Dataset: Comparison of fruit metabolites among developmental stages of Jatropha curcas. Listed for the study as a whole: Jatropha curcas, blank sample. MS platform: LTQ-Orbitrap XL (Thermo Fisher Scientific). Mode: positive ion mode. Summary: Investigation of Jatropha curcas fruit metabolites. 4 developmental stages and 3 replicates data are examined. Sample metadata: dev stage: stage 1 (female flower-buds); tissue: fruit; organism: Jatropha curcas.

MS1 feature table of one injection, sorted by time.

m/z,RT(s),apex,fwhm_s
182.957,298,8.2e4,21
271.947,298,8.2e4,21
402.937,298,7.9e4,19
198.929,298,7.9e4,22
191.095,298,7.5e4,19
582.251,298,7.0e4,16
640.882,298,6.6e4,21
447.434,298,6.5e4,16
548.416,298,6.1e4,18
698.874,298,6.1e4,16
460.433,298,5.8e4,16
130.522,299,5.7e5,22
125.987,299,3.8e5,18
157.015,299,3.7e5,19
114.988,299,3.4e5,19
303.078,299,3.4e5,21
410.924,299,3.4e5,19
132.999,299,3.2e5,22
139.528,299,2.6e5,24
227.985,299,2.6e5,19
167.013,299,2.5e5,14
239.967,299,2.2e5,16
119.014,299,2.1e5,24
175.046,299,2.0e5,24
122.532,299,2.0e5,15
280.980,299,1.7e5,16
281.480,299,1.6e5,7
211.093,299,1.6e5,22
183.964,299,1.6e5,21
546.917,299,1.5e5,16
418.438,299,1.4e5,16
499.908,299,1.4e5,19
338.968,299,1.4e5,18
140.526,299,1.3e5,21
432.937,299,1.2e5,15
289.985,299,1.2e5,18
474.430,299,1.2e5,16
476.428,299,1.1e5,12
131.521,299,1.1e5,18
380.963,299,1.0e5,15
253.984,299,9.7e4,21
167.067,299,9.7e4,16
296.943,299,9.7e4,19
346.975,299,9.3e4,15
537.937,299,8.9e4,18
585.893,299,8.5e4,15
140.028,299,8.3e4,16
545.418,299,8.3e4,18
525.905,299,7.9e4,16
170.072,299,7.5e4,16
266.982,299,7.1e4,21
386.924,299,7.0e4,18
569.396,299,6.9e4,7
111.061,299,6.9e4,19
669.881,299,6.8e4,13
248.157,299,6.6e4,22
188.085,299,6.3e4,24
170.060,299,6.0e4,19
489.928,299,5.8e4,15
263.934,300,2.7e5,9
140.962,300,2.3e5,15
254.943,300,2.3e5,16
582.895,300,1.8e5,18
123.041,300,1.7e5,19
265.931,300,1.7e5,7
149.953,300,1.6e5,11
295.969,300,1.6e5,9
190.980,300,1.6e5,8
102.034,300,1.5e5,10
304.960,300,1.3e5,13
432.436,300,1.3e5,19
157.018,300,1.2e5,19
151.950,300,1.1e5,9
188.083,300,1.1e5,28
330.007,300,1.0e5,12
524.905,300,9.2e4,19
223.995,300,9.1e4,8
170.070,300,8.9e4,6
192.977,300,8.1e4,9
194.976,300,6.5e4,6
245.995,300,6.2e4,19
288.957,300,6.0e4,22
195.621,302,1.0e5,13
255.939,304,1.2e5,9
215.994,305,1.3e5,11
253.135,305,7.5e4,12
117.576,305,7.5e4,6
234.145,305,6.9e4,8
547.936,307,4.0e5,15
109.579,307,1.0e5,9
563.341,307,6.4e4,13
147.113,308,4.4e5,5
411.204,308,2.3e5,19
182.985,308,1.5e5,19
249.206,308,9.6e4,19
183.102,308,7.7e4,20
218.150,308,6.6e4,14
171.149,310,3.1e5,20
141.959,310,2.3e5,16
391.284,310,1.6e5,18
1118.724,310,1.3e5,16
300.290,310,1.1e5,16
163.133,310,9.5e4,20
611.288,310,8.5e4,19
279.159,310,8.1e4,16
272.258,310,6.1e4,15
124.584,310,6.0e4,11
158.003,312,5.5e5,15
130.086,312,4.6e5,5
540.613,312,1.7e5,15
1101.697,312,1.6e5,13
215.088,312,1.3e5,7
131.129,312,1.1e5,14
328.321,312,8.4e4,18
171.102,312,8.0e4,20
308.001,312,7.0e4,18
213.149,312,6.6e4,20
132.004,312,6.4e4,15
131.052,312,6.3e4,20
297.243,312,6.1e4,20
381.036,312,5.9e4,20
283.263,314,4.5e5,20
255.232,314,3.2e5,20
236.165,314,2.8e5,21
177.034,314,1.8e5,15
195.088,314,1.7e5,18
116.071,314,1.6e5,7
227.201,314,1.2e5,21
115.087,314,1.1e5,7
818.413,314,1.1e5,13
269.248,314,1.0e5,16
185.117,314,9.0e4,18
201.008,314,8.8e4,15
267.268,314,8.7e4,20
147.115,314,8.6e4,8
130.008,314,8.4e4,16
150.058,314,8.4e4,16
199.133,314,8.3e4,18
230.175,314,6.9e4,16
157.086,314,6.6e4,18
227.164,314,5.9e4,20
129.102,314,5.9e4,7
216.160,314,5.8e4,18
103.112,316,4.6e5,20
201.993,316,3.0e5,9
241.216,316,1.3e5,21
341.003,316,1.3e5,11
145.068,316,1.2e5,20
134.064,316,1.2e5,20
221.024,316,1.1e5,9
309.166,316,9.6e4,8
213.185,316,8.1e4,20
102.128,316,8.1e4,28
281.248,316,7.1e4,18
202.997,318,2.6e5,8
158.913,320,4.1e5,6
283.036,320,1.8e5,8
185.069,320,1.3e5,8
829.393,320,9.1e4,20
348.766,322,5.7e5,9
1139.653,322,4.7e5,16
176.885,322,2.6e5,7
332.792,322,2.5e5,7
198.867,322,1.2e5,9
251.105,322,7.8e4,26
180.894,322,7.7e4,7
165.077,322,7.5e4,14
245.115,322,7.3e4,17
264.856,322,6.8e4,7
176.882,322,6.6e4,7
223.025,322,6.2e4,7
470.683,323,5.2e5,7
280.830,323,4.9e5,7
364.791,323,4.7e5,9
554.644,323,4.3e5,7
273.137,323,3.9e5,22
454.709,323,2.9e5,7
321.219,323,2.7e5,24
388.720,323,2.5e5,7
538.670,323,2.3e5,7
472.681,323,2.2e5,7
556.642,323,2.0e5,7
622.632,323,1.8e5,7
706.593,323,1.3e5,7
201.089,323,1.2e5,24
540.668,323,1.1e5,7
366.789,323,1.1e5,9
209.058,323,1.0e5,24
429.240,323,1.0e5,26
223.073,323,1.0e5,22
287.162,323,1.0e5,24
282.828,323,9.9e4,7
237.089,323,9.7e4,24
348.817,323,9.3e4,7
221.058,323,7.4e4,24
317.115,323,7.1e4,24
265.120,323,7.1e4,24
432.778,323,6.6e4,7
307.167,323,5.7e4,14
548.688,325,5.3e5,8
